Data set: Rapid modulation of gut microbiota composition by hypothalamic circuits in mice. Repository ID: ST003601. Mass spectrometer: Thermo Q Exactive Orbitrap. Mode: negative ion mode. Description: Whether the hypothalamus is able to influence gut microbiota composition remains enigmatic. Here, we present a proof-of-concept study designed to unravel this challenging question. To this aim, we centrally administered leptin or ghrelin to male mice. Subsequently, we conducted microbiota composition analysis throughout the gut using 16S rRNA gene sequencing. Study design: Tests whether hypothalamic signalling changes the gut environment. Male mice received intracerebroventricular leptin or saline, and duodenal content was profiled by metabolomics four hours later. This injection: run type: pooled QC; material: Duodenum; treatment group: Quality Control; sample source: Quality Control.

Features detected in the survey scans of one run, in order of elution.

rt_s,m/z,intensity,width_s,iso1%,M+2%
764,246.110,4.8e5,13,13,-
764,451.267,3.4e5,16,-,-
764,78.958,2.3e5,13,-,-
764,487.215,1.9e5,13,-,-
764,140.013,1.6e5,10,-,-
764,401.291,9.9e4,52,-,-
764,152.997,6.8e4,36,-,-
764,162.057,4.2e4,77,-,-
764,229.013,3.7e4,19,-,-
764,365.114,3.5e4,16,-,-
768,232.094,5.9e5,10,-,-
768,276.120,2.3e5,16,-,-
768,118.024,5.5e4,183,-,-
768,118.006,4.6e4,68,-,-
768,135.052,3.8e4,58,-,-
768,450.286,3.1e4,71,-,-
768,127.005,3.0e4,29,-,-
771,115.005,5.1e5,58,-,-
771,274.104,4.1e5,13,-,-
771,232.932,1.7e5,61,-,-
771,83.026,1.2e5,80,-,-
771,135.972,7.2e4,87,-,-
771,190.019,6.8e4,45,-,-
771,183.000,5.2e4,65,-,-
771,572.080,4.2e4,13,-,-
771,162.983,3.9e4,81,-,-
771,249.942,3.6e4,61,-,-
774,549.166,8.5e5,13,23,-
774,142.976,8.3e5,19,-,-
774,194.947,5.5e5,16,-,-
774,132.869,3.1e5,39,-,-
774,159.966,2.6e5,23,-,-
774,187.943,1.8e5,65,-,-
774,174.948,1.7e5,23,-,-
774,146.029,1.4e5,183,-,-
774,176.937,1.0e5,13,-,-
774,334.125,9.9e4,16,-,-
774,292.923,7.4e4,13,-,-
774,82.946,2.9e4,61,-,-
774,135.046,2.4e4,23,-,-
777,175.073,7.4e5,13,-,-
777,164.958,5.1e5,32,-,-
777,216.929,2.0e5,19,-,-
777,133.010,1.5e5,45,-,-
777,78.959,1.2e5,39,-,-
777,260.089,1.1e5,19,-,-
777,333.142,1.0e5,29,-,-
777,136.864,8.4e4,42,-,-
777,303.060,7.8e4,19,-,-
777,191.021,6.7e4,36,-,-
777,514.283,5.3e4,93,-,-
777,233.930,4.8e4,58,-,-
777,267.953,4.8e4,58,-,-
777,236.005,4.0e4,49,-,-
777,284.915,3.9e4,19,-,-
777,237.062,3.9e4,52,-,-
777,168.982,3.1e4,23,-,-
777,133.056,3.1e4,61,-,-
777,124.956,2.9e4,23,-,-
777,183.056,2.6e4,52,-,-
777,173.083,2.5e4,23,-,-
777,210.071,2.3e4,19,-,-
781,216.099,9.2e5,13,-,-
781,175.026,2.9e5,36,-,-
781,165.041,2.7e5,87,-,-
781,301.131,2.5e5,19,-,-
781,232.945,1.0e5,29,-,-
781,255.029,9.0e4,32,-,-
781,181.948,8.9e4,29,-,-
781,290.099,6.7e4,13,-,-
781,238.021,5.6e4,26,-,-
781,132.948,5.6e4,29,-,-
781,395.124,5.1e4,16,-,-
781,220.963,4.3e4,19,-,-
781,224.042,3.9e4,61,-,-
781,146.083,3.5e4,64,-,-
781,221.903,3.3e4,29,-,-
781,69.009,2.7e4,26,-,-
784,131.047,6.4e5,16,-,-
784,68.996,3.8e5,16,-,-
784,276.120,3.5e5,13,16,-
784,339.116,1.6e5,26,-,-
784,254.015,1.1e5,36,-,-
784,437.252,1.1e5,19,-,-
784,133.020,1.1e5,61,-,-
784,259.104,8.4e4,19,-,-
784,259.022,7.8e4,23,-,-
784,116.930,5.6e4,65,-,-
784,183.005,4.0e4,158,-,-
784,118.905,3.4e4,29,-,-
784,145.015,3.0e4,36,-,-
787,233.078,3.4e5,13,-,-
787,248.922,2.0e5,32,-,-
787,363.152,1.5e5,13,-,-
787,66.010,1.1e5,93,-,-
787,413.179,7.8e4,19,-,-
787,321.088,7.8e4,32,-,-
787,154.929,6.3e4,26,-,-
787,159.973,5.0e4,29,-,-
787,360.152,4.9e4,19,-,-
787,233.936,3.8e4,55,-,-
787,246.988,3.6e4,36,-,-
787,366.215,2.9e4,23,-,-
790,268.078,2.6e5,23,-,-
790,192.034,1.4e5,42,-,-
790,229.005,9.1e4,81,-,-
790,229.006,7.4e4,48,-,-
790,102.958,6.8e4,19,-,-
790,157.977,6.1e4,29,-,-
790,103.005,5.9e4,58,-,-
790,139.005,4.5e4,81,-,-
790,208.935,4.5e4,26,-,-
790,63.993,4.1e4,71,-,-
790,180.932,3.9e4,29,-,-
790,213.125,3.7e4,23,-,-
790,311.223,3.1e4,45,-,-
790,171.067,3.0e4,23,-,-
790,141.032,2.9e4,77,-,-
794,246.110,9.1e5,13,-,-
794,202.084,3.2e5,13,-,-
794,309.105,2.8e5,13,-,-
794,91.012,2.0e5,32,-,-
794,129.977,1.6e5,19,-,-
794,169.052,1.1e5,87,-,-
794,150.999,8.7e4,215,-,-
794,434.189,5.6e4,16,-,-
794,181.073,5.0e4,74,-,-
794,255.233,3.8e4,128,-,-
794,164.029,3.7e4,84,-,-
794,84.991,2.9e4,36,-,-
797,245.984,8.6e5,58,-,-
797,146.967,8.5e5,23,-,-
797,188.069,5.0e5,13,-,-
797,90.981,4.2e5,35,-,-
797,330.142,3.9e5,10,-,-
797,371.266,1.3e5,48,-,-
797,317.110,1.2e5,16,-,-
797,217.992,9.6e4,19,-,-
797,373.209,7.5e4,16,-,-
797,248.960,4.6e4,13,-,-
797,178.978,4.5e4,68,-,-
797,243.062,3.3e4,22,-,-
800,258.038,3.0e5,10,-,-
800,538.298,1.7e5,13,-,-
800,90.996,1.6e5,29,-,-
800,91.015,8.6e4,23,-,-
800,215.141,4.2e4,35,-,-
800,153.032,2.7e4,26,-,-
800,184.074,2.2e4,48,-,-
803,190.055,4.1e4,39,-,-
803,291.943,3.3e4,39,-,-
803,191.011,2.3e4,22,-,-
806,354.073,2.4e5,16,-,-
806,255.010,1.0e5,26,-,-
806,168.044,6.0e4,13,-,-
806,362.051,3.8e4,29,-,-
806,281.249,3.2e4,87,-,-
806,180.053,2.6e4,19,-,-
810,292.072,4.4e5,16,-,-
810,370.089,3.2e5,19,14,-
810,75.527,2.6e5,13,-,-
810,319.091,2.5e5,19,-,-
810,333.059,1.8e5,22,-,-
810,294.070,1.2e5,13,-,-
810,627.192,8.2e4,13,-,-
810,162.078,4.0e4,52,-,-
810,121.006,3.9e4,65,-,-
813,317.010,1.5e5,19,-,-
813,192.068,4.7e4,68,-,-
813,162.057,2.7e4,19,-,-
816,90.982,2.8e5,26,-,-
816,138.986,8.1e4,13,-,-
816,310.932,3.8e4,81,-,-
816,158.047,3.1e4,68,-,-
819,161.058,7.0e5,13,-,-
819,202.084,2.9e5,13,-,-
819,262.104,2.3e5,13,-,-
819,182.998,1.3e5,180,-,-
819,303.131,1.3e5,13,-,-
819,385.257,7.9e4,13,-,-
822,606.074,8.0e5,13,17,-
822,273.120,7.5e5,13,-,-
822,68.996,3.7e5,26,-,-
822,175.026,2.5e5,55,-,-
822,540.052,2.5e5,13,-,-
822,192.034,1.4e5,93,-,-
822,628.058,8.4e4,13,-,-
822,159.966,6.3e4,19,-,-
822,112.042,4.2e4,58,-,-
822,174.948,3.6e4,39,-,-
822,135.052,3.6e4,58,-,-
822,103.005,3.5e4,19,-,-
822,205.036,3.0e4,26,-,-
826,218.079,6.3e5,13,-,-
826,322.045,1.5e5,16,-,-
826,182.981,1.3e5,48,-,-
826,126.021,5.5e4,51,-,-
826,153.032,5.2e4,48,-,-
826,246.988,4.5e4,48,-,-
826,99.009,4.2e4,32,-,-
826,223.046,2.9e4,32,-,-
829,259.104,6.0e5,13,-,-
829,140.013,2.2e5,55,-,-
829,289.115,1.6e5,13,-,-
829,435.236,1.3e5,16,-,-
829,182.983,1.2e5,35,-,-
829,130.063,7.7e4,135,-,-
829,454.303,7.6e4,16,-,-
829,255.029,7.0e4,48,-,-
829,178.978,6.0e4,61,-,-
829,133.021,5.7e4,16,-,-
829,82.955,5.3e4,48,-,-
829,73.971,2.9e4,26,-,-
832,75.009,4.7e5,183,-,-
832,164.958,1.9e5,55,-,-
832,333.142,5.2e4,32,-,-
832,127.053,3.8e4,29,-,-
832,84.944,3.4e4,35,-,-
832,311.223,3.4e4,29,-,-
832,167.047,2.9e4,68,-,-
832,127.005,2.4e4,29,-,-
832,178.052,2.3e4,39,-,-
835,188.069,2.6e5,13,-,-
835,190.019,4.2e4,48,-,-
835,146.924,3.9e4,48,-,-
839,376.147,3.7e5,13,-,-
839,292.115,2.9e5,16,-,-
839,534.215,1.0e5,16,-,-
839,88.004,4.7e4,61,-,-
839,360.153,3.8e4,23,-,-
839,69.009,3.7e4,23,-,-
839,355.111,3.7e4,19,-,-
839,238.021,3.4e4,39,-,-
842,140.987,3.8e5,90,-,-
842,86.000,2.8e5,58,-,-
842,245.089,2.3e5,10,-,-
842,301.131,2.2e5,13,-,-
842,149.048,1.3e5,186,-,-
842,338.183,1.2e5,16,-,-
842,102.958,9.0e4,45,-,-
842,417.174,8.1e4,13,-,-
842,181.948,7.4e4,48,-,-
842,116.930,5.6e4,45,-,-
842,197.964,4.4e4,45,-,-
842,236.005,3.3e4,45,-,-
845,91.028,3.9e5,67,-,-
845,349.137,1.3e5,16,-,-
845,169.052,1.0e5,58,-,-
845,172.959,7.7e4,45,-,-
845,399.046,7.7e4,13,-,-
845,217.992,7.7e4,42,-,-
845,194.083,4.9e4,353,-,-
845,82.947,4.7e4,55,-,-
845,232.944,4.2e4,45,-,-
845,245.947,3.2e4,29,-,-
845,145.088,2.9e4,42,-,-
848,68.996,3.6e5,16,-,-
848,248.922,2.2e5,51,-,-
848,377.132,1.9e5,13,-,-
848,357.251,1.8e5,16,-,-
848,157.013,1.2e5,45,-,-
848,119.948,1.1e5,42,-,-
848,458.298,8.2e4,19,-,-
848,142.983,7.1e4,51,-,-
848,159.973,5.9e4,45,-,-
848,267.953,5.7e4,39,-,-
848,107.995,4.0e4,45,-,-
848,158.980,3.6e4,55,-,-
848,185.013,3.5e4,39,-,-
848,138.032,3.4e4,26,-,-
848,183.055,3.0e4,29,-,-
848,145.943,2.5e4,16,-,-
848,160.898,2.1e4,26,-,-
851,218.079,5.3e5,13,-,-
851,232.932,1.5e5,58,-,-
851,254.015,1.5e5,45,-,-
851,235.926,1.4e5,16,-,-
851,180.974,1.2e5,48,-,-
851,189.859,1.2e5,19,-,-
851,242.052,1.1e5,16,-,-
851,229.937,8.4e4,58,-,-
851,124.009,7.8e4,19,-,-
851,439.231,7.4e4,19,-,-
851,174.003,7.3e4,26,-,-
851,208.935,6.7e4,42,-,-
851,117.057,6.5e4,109,-,-
851,248.960,5.8e4,39,-,-
851,514.283,5.0e4,26,-,-
851,164.837,4.8e4,42,-,-
851,249.942,4.5e4,51,-,-
851,144.925,4.2e4,42,-,-
851,159.062,3.4e4,19,-,-
855,129.977,2.7e5,48,-,-
855,155.047,1.8e5,87,-,-
855,160.843,1.7e5,39,-,-
855,187.862,1.6e5,32,-,-
855,162.840,1.4e5,32,-,-
855,565.048,1.1e5,10,-,-
855,203.937,8.2e4,55,-,-
855,63.993,5.7e4,42,-,-
855,226.997,5.7e4,48,-,-
855,233.931,5.3e4,42,-,-
855,98.025,4.1e4,51,-,-
855,129.032,3.5e4,22,-,-
855,214.880,3.5e4,19,-,-
855,121.945,3.4e4,32,-,-
858,112.939,3.5e5,13,-,-
858,182.983,1.6e5,26,-,-
858,368.194,8.3e4,16,-,-
858,543.288,5.4e4,13,-,-
858,220.963,4.5e4,29,-,-
858,207.919,4.0e4,32,-,-
858,362.875,3.7e4,19,-,-
858,451.270,3.4e4,55,-,-
858,299.919,2.8e4,26,-,-
861,91.028,3.3e5,19,-,-
861,235.954,2.1e5,42,-,-
861,189.932,8.3e4,80,-,-
861,258.916,5.4e4,45,-,-
861,431.190,5.1e4,29,-,-
861,163.041,4.8e4,87,-,-
861,116.908,3.8e4,35,-,-
861,164.949,3.7e4,42,-,-
864,130.089,7.7e5,16,-,-
864,267.146,4.0e5,13,-,-
864,338.183,3.0e5,13,-,-
864,116.073,2.4e5,13,-,-
864,157.977,9.3e4,42,-,-
864,91.030,9.1e4,26,-,-
864,90.985,6.3e4,35,-,-
864,130.959,6.1e4,58,-,-
864,240.911,5.3e4,39,-,-
864,118.905,5.0e4,45,-,-
864,181.939,4.7e4,10,-,-
864,269.088,3.3e4,67,-,-
867,285.102,2.4e5,13,-,-
867,194.925,5.1e4,64,-,-
867,165.057,2.1e4,16,-,-
871,255.010,1.1e5,35,-,-
871,280.035,8.9e4,26,-,-
871,295.228,6.5e4,71,-,-
871,134.001,4.8e4,206,-,-
871,312.929,4.6e4,45,-,-
874,273.020,4.7e5,58,12,-
874,245.054,3.5e5,32,-,-
874,218.036,3.0e5,29,-,-
874,122.987,2.4e5,16,-,-
874,78.958,9.6e4,13,-,-
874,78.959,8.4e4,19,-,-
874,777.264,7.3e4,10,-,-
874,168.036,6.3e4,13,-,-
874,670.815,5.5e4,13,-,-
874,324.168,4.9e4,16,-,-
874,259.004,4.8e4,32,-,-
874,186.078,3.4e4,29,-,-
877,594.196,2.5e5,13,-,-
877,274.069,2.3e5,16,-,-
877,220.033,9.5e4,16,-,-
877,229.062,9.1e4,19,-,-
877,248.078,6.5e4,103,-,-
877,272.090,6.4e4,13,-,-
877,428.120,6.3e4,22,-,-
877,162.050,2.3e4,26,-,-
880,296.052,2.6e5,42,-,-
880,72.993,6.1e4,58,-,-
880,507.117,5.8e4,16,-,-
880,401.102,4.8e4,13,-,-
880,283.264,2.8e4,38,-,-
883,90.981,4.3e5,22,-,-
883,68.995,2.4e5,22,-,-
883,426.272,1.1e5,13,-,-
883,310.932,5.2e4,74,-,-
883,312.025,3.9e4,19,-,-
883,162.057,3.7e4,87,-,-
883,146.066,2.6e4,26,-,-
887,267.146,3.8e5,13,-,-
887,133.021,8.2e4,22,-,-
887,381.189,5.0e4,22,-,-
890,226.065,9.5e4,48,-,-
890,91.022,7.8e4,55,-,-
890,220.963,4.3e4,39,-,-
890,280.237,2.6e4,22,-,-
893,253.131,3.1e5,13,-,-
893,129.977,2.0e5,19,-,-
893,119.036,1.2e5,186,-,-
893,144.031,1.0e5,93,-,-
893,320.173,7.4e4,16,-,-
893,364.039,3.7e4,13,-,-
896,146.967,5.7e5,16,-,-
896,354.178,3.1e5,13,-,-
896,372.225,2.7e5,13,-,-
896,329.220,1.5e5,13,-,-
896,174.042,5.2e4,58,-,-
896,243.062,4.8e4,22,-,-
896,160.045,4.4e4,99,-,-
896,163.041,3.8e4,35,-,-
896,271.228,3.5e4,42,-,-
896,159.062,2.8e4,35,-,-
899,187.943,1.5e5,48,-,-
899,112.042,4.7e4,35,-,-
